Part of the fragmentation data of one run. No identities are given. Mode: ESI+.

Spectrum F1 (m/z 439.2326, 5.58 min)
++ (5-25%): [107.0500; 107.0842; 109.0644; 111.0833; 121.1041; 123.0456; 125.0617; 131.0859; 133.1015; 135.0792; 163.1132; 165.1285; 167.1079; 191.1086; 193.1232; 195.1033; 209.0439; 209.1169; 211.0629; 217.0849; 223.0704; 227.0599; 229.0763; 237.1198; 253.1056; 261.1507; 265.1437; 331.1694; 373.1827; 379.2079; 387.2007; 436.2030; 436.2377]
++++ (60-100%): [436.2758; 437.2509; 439.2340]

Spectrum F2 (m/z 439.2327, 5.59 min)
+ (0-5%): [97.0658; 107.0862; 123.0795; 145.1013; 147.0736; 149.1010; 153.0918; 159.1163; 161.0953; 165.0908; 178.0901; 181.0496; 195.1013; 209.1180; 237.1104; 265.1451; 267.1259; 271.0928; 279.1572; 295.1195; 323.1517; 377.1973; 379.2290; 419.2079]
++ (5-25%): [133.1024; 181.1245; 251.1269]
+++ (25-60%): [436.2746; 437.2518]
++++ (60-100%): [439.2325]

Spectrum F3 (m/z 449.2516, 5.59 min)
+ (0-5%): [147.1168; 151.0717; 183.1022; 185.1191; 211.0960; 240.1334; 245.1411; 249.1476; 257.1451; 279.1534; 305.1403; 307.1549; 333.1624; 349.2007; 351.1814; 429.2523; 431.2437; 446.2299]
++ (5-25%): [125.0948; 137.0968; 191.1049; 193.1210; 207.0996; 209.0794; 209.1150; 227.1295; 239.1284; 249.1122; 333.2065; 351.2147; 389.2301; 391.2142; 446.2617]
+++ (25-60%): [447.2374; 447.2706]
++++ (60-100%): [449.2513]

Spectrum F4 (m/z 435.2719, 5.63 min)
+ (0-5%): [124.0866; 139.1091; 149.0588; 163.1118; 171.1045; 186.0347; 193.1230; 204.0433; 246.1489; 249.1490; 333.2073; 389.2339; 415.2155; 415.2478; 417.2618; 418.2665; 419.2395; 432.2394]
++ (5-25%): [433.2223]
+++ (25-60%): [433.2579]
++++ (60-100%): [435.2734]

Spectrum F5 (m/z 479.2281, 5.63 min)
+ (0-5%): [95.0882; 123.0412; 123.0798; 125.0601; 125.0960; 135.0820; 140.0657; 145.1037; 147.1171; 149.0973; 161.1318; 163.1127; 175.1168; 191.1448; 209.0717; 227.1324; 235.0961; 239.1414; 249.1122; 249.1410; 263.0802; 274.1467; 305.1753; 319.1512; 323.1500; 337.1671; 365.1920; 369.2278; 377.1919; 419.2537; 421.2231; 461.2533; 476.2696; 477.1720]
+++ (25-60%): [477.2824]
++++ (60-100%): [479.2282]

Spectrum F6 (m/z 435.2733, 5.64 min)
+ (0-5%): [124.0871; 204.0457; 246.1508; 389.2291; 417.2629; 432.2500]
++ (5-25%): [249.1470; 433.2221]
+++ (25-60%): [433.2581]
++++ (60-100%): [435.2735]

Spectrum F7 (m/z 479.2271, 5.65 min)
+ (0-5%): [99.0461; 107.0854; 109.0659; 109.1006; 123.0786; 135.0827; 135.1167; 137.0974; 145.0639; 147.1152; 149.0992; 153.0915; 159.0821; 163.1112; 167.0727; 193.0889; 227.1256; 233.1122; 245.1355; 250.1068; 265.1369; 291.2007; 305.1386; 319.1563; 321.1993; 367.2167; 417.1298; 423.2448; 461.2600; 461.3048]
++ (5-25%): [249.1177; 417.2628; 476.2667]
+++ (25-60%): [477.2509; 477.2821]
++++ (60-100%): [479.2285]

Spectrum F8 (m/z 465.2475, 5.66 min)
+ (0-5%): [107.0855; 121.1034; 123.0822; 125.0947; 135.1160; 151.1136; 156.0770; 165.0898; 171.1037; 209.0808; 211.0968; 225.1078; 227.1286; 235.0894; 245.0739; 251.1246; 267.1175; 279.1565; 307.1494; 321.1697; 363.2152; 365.1954; 403.2075; 405.2276; 407.2404; 462.3271]
++ (5-25%): [123.0430; 217.1446; 250.1196; 305.1377; 347.1866; 349.1984; 462.2514]
+++ (25-60%): [249.1114; 463.2635]
++++ (60-100%): [465.2489]

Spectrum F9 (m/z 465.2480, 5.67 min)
+ (0-5%): [93.0704; 125.0563; 133.1035; 137.0977; 145.1029; 163.0785; 167.0659; 167.1069; 175.1105; 177.0902; 183.1048; 187.1115; 189.1178; 193.1174; 217.1418; 243.1017; 265.1419; 289.1435; 405.2271; 419.2790]
++ (5-25%): [125.0970; 149.0940; 151.0744; 165.0922; 171.1000; 209.1160; 249.1448; 281.1351; 305.1403; 307.1558; 403.2516; 462.2574]
+++ (25-60%): [249.1115; 463.2313]
++++ (60-100%): [463.2679; 465.2478]

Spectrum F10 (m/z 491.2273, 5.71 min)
+ (0-5%): [93.0739; 107.0885; 121.0986; 135.0824; 149.0973; 153.0902; 155.1080; 191.1067; 227.1279; 233.1109; 247.0898; 259.0845; 277.1472; 305.1257; 307.1555; 317.1748; 335.1864; 389.2346; 437.2411; 474.2545]
++ (5-25%): [127.1123; 137.0965; 149.0620; 161.1323; 233.0770; 247.1317; 249.1115; 273.2199; 333.1657; 373.1995; 433.2179; 473.2547; 488.2712]
+++ (25-60%): [489.2478; 489.2823]
++++ (60-100%): [491.2272]

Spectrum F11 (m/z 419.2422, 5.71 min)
+ (0-5%): [83.0498; 124.0736; 125.0966; 137.1318; 149.0954; 161.0977; 161.1326; 164.0781; 171.1039; 173.1051; 181.0864; 189.1099; 191.0723; 193.1270; 203.0706; 227.1302; 231.0998; 234.1187; 235.1704; 245.1387; 251.1343; 261.1111; 265.1393; 277.1368; 319.1536; 331.1259; 347.1838; 359.2197; 373.2003; 400.2348; 416.2104]
++ (5-25%): [211.0946; 417.1867]
+++ (25-60%): [233.1159; 417.2270]
++++ (60-100%): [419.2424]

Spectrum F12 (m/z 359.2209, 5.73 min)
+ (0-5%): [90.9783; 171.1029; 181.0536; 229.1626; 247.0800; 277.2280; 321.1719]
++ (5-25%): [81.0704; 93.0715; 95.0862; 109.0988; 119.0864; 121.1056; 123.0799; 131.0865; 133.0992; 135.0810; 141.0929; 149.0244; 149.0607; 193.0525]
++++ (60-100%): [359.2220]

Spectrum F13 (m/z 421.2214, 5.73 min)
+ (0-5%): [123.0426; 167.1066; 265.1467; 418.2281]
++ (5-25%): [211.0937; 233.1166]
+++ (25-60%): [421.2210]
++++ (60-100%): [419.2425]

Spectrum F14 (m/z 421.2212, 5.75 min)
+ (0-5%): [149.0969; 418.2654]
++ (5-25%): [125.0976; 211.0955; 233.1170; 418.2288]
+++ (25-60%): [421.2219]
++++ (60-100%): [419.2423]

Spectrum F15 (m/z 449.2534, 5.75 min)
+ (0-5%): [159.1171; 195.1022; 207.1020; 247.1311; 251.1223; 277.1580; 285.1870; 322.1984; 335.1509; 351.2260; 429.2635; 446.2176]
++ (5-25%): [93.0697; 107.0844; 121.1028; 123.0429; 125.0971; 149.0574; 163.1109; 175.1086; 191.1019; 193.1196; 227.1369; 249.1150; 261.1479; 263.1302; 291.1583; 305.1333; 333.2005; 431.2508; 432.2411; 433.2628; 446.2604]
++++ (60-100%): [447.2368; 447.2722; 449.2549]

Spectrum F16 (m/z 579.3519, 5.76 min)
+ (0-5%): [109.1027; 227.1317; 279.1555; 335.1868; 361.2008; 462.2488; 561.3145]
++ (5-25%): [363.2170; 379.2089; 419.2403; 437.2526; 461.2552; 463.2016; 463.2688; 519.2971; 521.3091; 576.3222]
++++ (60-100%): [577.3375; 579.3493]

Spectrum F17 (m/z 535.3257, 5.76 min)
+ (0-5%): [107.0871; 151.1128; 179.1081; 193.1230; 249.1470; 291.1584; 307.1520; 311.1360; 333.1699; 349.2045; 351.1793; 417.2282; 419.2043; 475.2239; 475.2661; 517.3190; 519.2955]
++ (5-25%): [125.0962; 184.0748; 191.1037; 309.1678; 319.1525; 335.1888; 351.2113; 377.1933; 393.2300; 394.2272; 419.2439; 420.2474; 477.2860; 478.2902; 532.2688; 532.2990; 533.3767]
++++ (60-100%): [533.3105; 535.3237]

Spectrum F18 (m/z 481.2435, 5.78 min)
+ (0-5%): [95.0484; 123.0796; 123.1200; 135.1173; 141.0916; 145.1016; 159.0664; 165.0892; 166.0932; 175.1101; 177.1286; 189.1247; 193.1237; 209.1170; 221.1137; 223.0933; 238.1134; 263.0842; 267.0899; 267.1213; 311.1727; 363.1718; 376.1609; 464.2849]
++ (5-25%): [123.0438; 125.0963; 133.1025; 171.1022; 211.0963; 217.1606; 237.1100; 249.1491; 293.1403; 478.2915]
+++ (25-60%): [479.2617]
++++ (60-100%): [481.2436]

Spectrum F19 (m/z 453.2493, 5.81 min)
+ (0-5%): [93.0679; 95.0859; 99.0454; 107.0834; 109.1021; 111.0822; 121.1017; 125.0612; 133.1016; 135.0818; 145.1000; 151.0758; 165.0905; 175.1082; 189.1143; 210.1205; 245.0689; 263.1584; 266.1460; 335.1904; 351.2189; 433.2084; 451.1861]
++ (5-25%): [125.0972; 135.1163; 163.1132; 209.1166; 211.0957; 227.1287; 245.1411; 265.1447; 267.1234; 433.2548; 450.2556]
+++ (25-60%): [451.2684]
++++ (60-100%): [453.2491]

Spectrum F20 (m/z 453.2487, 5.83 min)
+ (0-5%): [135.1145; 149.0974; 153.0927; 193.1208; 195.1004; 207.1006; 221.0838; 223.1023; 263.0809; 339.2700]
++ (5-25%): [97.1011; 107.0849; 109.0641; 125.0973; 133.1014; 135.0796; 163.1123; 169.1226; 171.1047; 173.0958; 175.1487; 189.1171; 209.1161; 211.0944; 227.1301; 245.1473; 265.1416; 266.1416; 267.1233; 335.1897; 335.2229; 397.1580; 433.2596; 450.2563]
++++ (60-100%): [451.2675; 453.2474]

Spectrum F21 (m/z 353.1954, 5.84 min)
+ (0-5%): [105.0705; 121.1027; 145.1043; 147.1182; 164.1112; 227.0569; 229.0906; 245.0707; 249.0856; 317.1772]
++ (5-25%): [95.0859; 133.1024; 135.0820; 225.1044; 351.1770; 351.2141]
++++ (60-100%): [353.1942]

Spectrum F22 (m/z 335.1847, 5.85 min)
+ (0-5%): [99.0441; 109.1037; 121.1025; 123.0797; 145.0965; 213.1716; 215.1440; 219.0969; 271.0929; 317.2051]
++ (5-25%): [147.1166; 209.0482; 227.0629; 235.0939; 245.0740; 333.1693; 333.2035]
++++ (60-100%): [335.1834]

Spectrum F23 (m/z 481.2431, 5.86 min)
+ (0-5%): [109.1017; 123.0407; 123.0813; 125.0582; 125.0968; 147.1166; 149.0954; 151.0757; 155.0886; 181.0854; 193.1221; 208.1375; 209.1165; 211.0960; 219.0981; 223.1349; 227.1294; 245.0708; 249.1070; 249.1450; 263.0807; 267.1249; 293.1398; 294.1381; 321.1666; 351.1822; 363.2180; 419.2451; 465.2734; 478.2488]
++ (5-25%): [133.0996; 237.1109; 478.2900; 479.2969]
+++ (25-60%): [479.2623]
++++ (60-100%): [481.2433]

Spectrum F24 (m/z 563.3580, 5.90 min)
+ (0-5%): [122.0974; 140.0684; 228.1308; 245.1415; 249.1485; 273.1593; 291.1664; 323.1530; 351.1814; 363.2178; 397.2267; 415.2359; 421.2590; 448.2735; 449.2527; 503.2943; 545.3547]
++ (5-25%): [125.0972; 171.1041; 227.1290; 447.2739; 560.3276]
++++ (60-100%): [561.3412; 563.3574]

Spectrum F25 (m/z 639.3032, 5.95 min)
+ (0-5%): [171.1044; 189.1145; 228.1308; 235.1363; 279.0969; 349.2054; 425.2248; 452.1949; 471.2238]
++ (5-25%): [107.0846; 125.0971; 140.0692; 167.0719; 211.0954; 225.0748; 227.1264; 313.1671; 379.2097; 395.2051; 409.2263; 423.1969; 433.1851; 437.2155; 438.2278; 451.1928; 453.2133; 455.2231; 467.2342; 579.3169; 595.3076; 623.3380; 636.3256; 636.3771]
+++ (25-60%): [637.3253; 637.3568]
++++ (60-100%): [639.3040]

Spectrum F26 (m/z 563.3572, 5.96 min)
+ (0-5%): [125.0967; 137.0969; 149.0965; 151.0777; 157.0883; 165.0924; 167.1044; 193.1222; 335.1917; 403.2431; 421.2523; 447.2776; 503.3006; 505.3207; 543.3423; 560.2924; 560.3299]
++ (5-25%): [445.2643]
+++ (25-60%): [561.3406]
++++ (60-100%): [563.3573]

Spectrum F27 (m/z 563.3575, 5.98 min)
+ (0-5%): [125.0963; 227.1303; 363.2180; 445.2558; 503.2975; 505.3204; 559.3149]
++ (5-25%): [447.2715; 560.3259]
++++ (60-100%): [561.3415; 563.3566]

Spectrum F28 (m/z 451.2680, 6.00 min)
+ (0-5%): [93.0672; 109.0640; 119.0860; 123.0473; 149.0935; 163.1136; 181.1209; 187.1092; 187.1520; 189.1238; 207.1406; 209.1163; 245.0692; 247.1347; 249.1503; 251.1220; 263.0920; 291.1573; 325.1602; 335.1529; 335.1867; 336.1886; 351.2198; 353.1630; 391.2495]
++ (5-25%): [121.1009; 123.0797; 125.0966; 135.0818; 145.1002; 431.2062; 448.2408; 448.2775]
+++ (25-60%): [449.2551; 449.2907]
++++ (60-100%): [451.2681]

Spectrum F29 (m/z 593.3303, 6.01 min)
++ (5-25%): [125.0964; 126.0988; 135.0790; 147.0800; 153.0921; 157.0855; 163.0759; 183.0644; 193.1196; 197.0804; 211.0943; 213.1133; 245.1411; 333.1982; 335.1797; 351.2083; 353.2292; 377.1957; 379.2138; 383.2111; 387.2040; 391.2124; 401.2184; 409.2598; 410.1891; 435.2356; 437.2137; 439.2351; 557.3022; 590.3298]
+++ (25-60%): [171.1021; 227.1290; 423.2017]
++++ (60-100%): [409.1864; 591.3192; 593.3311]

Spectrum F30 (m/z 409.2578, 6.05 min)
+ (0-5%): [79.0541; 95.0865; 107.0860; 114.0934; 119.0854; 121.0687; 121.1021; 123.0779; 133.1022; 137.0987; 145.1031; 149.0984; 159.1151; 165.0935; 171.1375; 181.1254; 193.1225; 201.1659; 207.0695; 223.1313; 227.0578; 245.0754; 251.1276; 305.2505; 315.1580; 363.2567; 389.2357]
++ (5-25%): [93.0687; 105.0697; 139.0752; 155.1078; 249.1485; 269.1370; 407.2084; 407.2450]
++++ (60-100%): [409.2580]

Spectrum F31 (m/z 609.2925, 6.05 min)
+ (0-5%): [121.1021; 125.0963; 155.1075; 157.0861; 171.1019; 189.1089; 197.0795; 209.1174; 210.0782; 211.0951; 245.1412; 251.1259; 265.1426; 298.1103; 301.1014; 341.1582; 367.2097; 369.1970; 421.2234; 422.1900; 424.2036; 436.2107; 439.2362; 443.1569; 549.2988; 606.2877; 606.3361; 606.3803]
++ (5-25%): [209.0812; 227.1283; 421.1852; 423.2013; 435.2022; 607.3194; 607.3431]
++++ (60-100%): [609.2917]

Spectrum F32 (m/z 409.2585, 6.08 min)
+ (0-5%): [99.0449; 99.0818; 105.0706; 111.0816; 119.0886; 125.0992; 131.0859; 133.0999; 135.1173; 149.1366; 151.0403; 161.0972; 161.1353; 165.1287; 177.1664; 189.1403; 193.1228; 211.1316; 223.1307; 227.0617; 235.1278; 245.0726; 249.1474; 269.1372; 291.1608; 305.2491; 389.2642]
++ (5-25%): [93.0702; 95.0868; 165.0905; 205.1257; 295.1502; 407.2390]
++++ (60-100%): [409.2583]

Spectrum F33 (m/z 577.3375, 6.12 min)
+ (0-5%): [125.0578; 143.1082; 153.0897; 249.1107; 293.1710; 321.1688; 337.1983; 369.2305; 405.2266; 415.2403; 417.2328; 459.2358; 574.3491]
++ (5-25%): [123.0794; 125.0956; 171.1016; 193.1205; 227.1275; 231.1235; 245.1416; 249.1503; 265.1428; 347.1841; 361.1981; 363.2152; 379.2053; 419.2479; 435.2427; 461.2544; 463.2697; 517.2837; 519.2938; 557.3167; 574.2988]
++++ (60-100%): [575.3215; 577.3366]

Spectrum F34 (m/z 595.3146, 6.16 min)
+ (0-5%): [123.0434; 123.0807; 125.0975; 140.0711; 151.0752; 189.1108; 227.1293; 293.1776; 345.1873; 393.2230; 408.2169; 410.2343; 435.2314; 470.2683; 477.2465; 592.4130]
++ (5-25%): [171.1025; 209.0799; 351.1786; 377.1961; 407.2083; 409.2194; 435.1987; 592.3254]
++++ (60-100%): [593.3303; 595.3129]

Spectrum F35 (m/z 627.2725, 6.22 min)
+ (0-5%): [195.1035; 213.0418; 623.0422]
++ (5-25%): [125.0971; 163.1110; 171.1029; 189.1163; 227.0613; 228.1291; 245.0717; 245.1386; 249.0663; 263.0812; 283.0873; 301.0961; 383.1435; 383.2036; 401.1551; 438.2208; 439.2350; 440.1700; 453.1889; 454.1844; 458.1823; 471.1956; 472.1942; 624.3888; 625.0429]
+++ (25-60%): [213.1132; 457.1760; 624.0361; 624.3127; 625.3339]
++++ (60-100%): [227.1287; 439.1656; 627.2727]

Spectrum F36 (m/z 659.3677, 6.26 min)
++ (5-25%): [107.0504; 121.1015; 123.0796; 125.0953; 149.0984; 153.0914; 163.1126; 173.0963; 183.1030; 189.1145; 191.1047; 191.1443; 209.1224; 228.1326; 245.1379; 265.1457; 273.1493; 283.1566; 343.1960; 361.2044; 379.2167; 435.2440; 454.2440; 471.2614; 555.2821; 605.3278; 631.3212; 639.3252; 656.3585; 657.2819]
+++ (25-60%): [171.1035; 397.2225; 415.2377; 453.2477; 657.3603]
++++ (60-100%): [227.1294]

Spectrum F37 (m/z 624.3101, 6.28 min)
++ (5-25%): [540.0090]
++++ (60-100%): [622.0320]

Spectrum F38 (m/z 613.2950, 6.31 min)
+ (0-5%): [123.0810; 127.0753; 225.1162; 331.1978; 335.1873; 415.1654; 423.2383]
++ (5-25%): [123.0455; 125.0971; 153.0938; 171.1041; 227.0624; 228.1336; 245.0707; 245.1456; 263.0811; 267.0967; 283.0847; 301.0963; 367.2111; 426.1921; 437.2153; 439.2351; 443.1939; 453.2525; 454.1847; 455.2204; 471.1906; 593.3362; 610.3317]
+++ (25-60%): [227.1300; 425.1874; 453.1813; 613.2953]
++++ (60-100%): [611.3417]

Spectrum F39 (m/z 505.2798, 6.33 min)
+ (0-5%): [107.0841; 109.1016; 125.0614; 131.0873; 149.0978; 163.1123; 235.0944; 363.1764]
++ (5-25%): [95.0846; 227.1298; 318.1772; 319.1763; 333.2013; 437.1942; 502.2810]
+++ (25-60%): [505.2807]
++++ (60-100%): [317.1740; 503.3027]

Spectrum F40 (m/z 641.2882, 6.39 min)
+ (0-5%): [125.0963; 283.0857; 638.3515; 638.3948]
++ (5-25%): [171.1031; 227.0611; 228.1330; 245.0715; 263.0839; 301.0972; 397.1552; 415.1669; 472.1983; 639.3392]
+++ (25-60%): [454.1839; 471.1919]
++++ (60-100%): [227.1292; 453.1826; 641.2874]

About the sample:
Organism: Homo sapiens
Acquired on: maXis
Preparation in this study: C18 reversed-phase UPLC coupled to a Bruker Daltonics maXis Impact QTOF mass spectrometer for untargeted metabolomics.
Method: C18 RP-UPLC, Bruker maXis Impact
Dataset: ONR Fecal match - ONR Plasma match
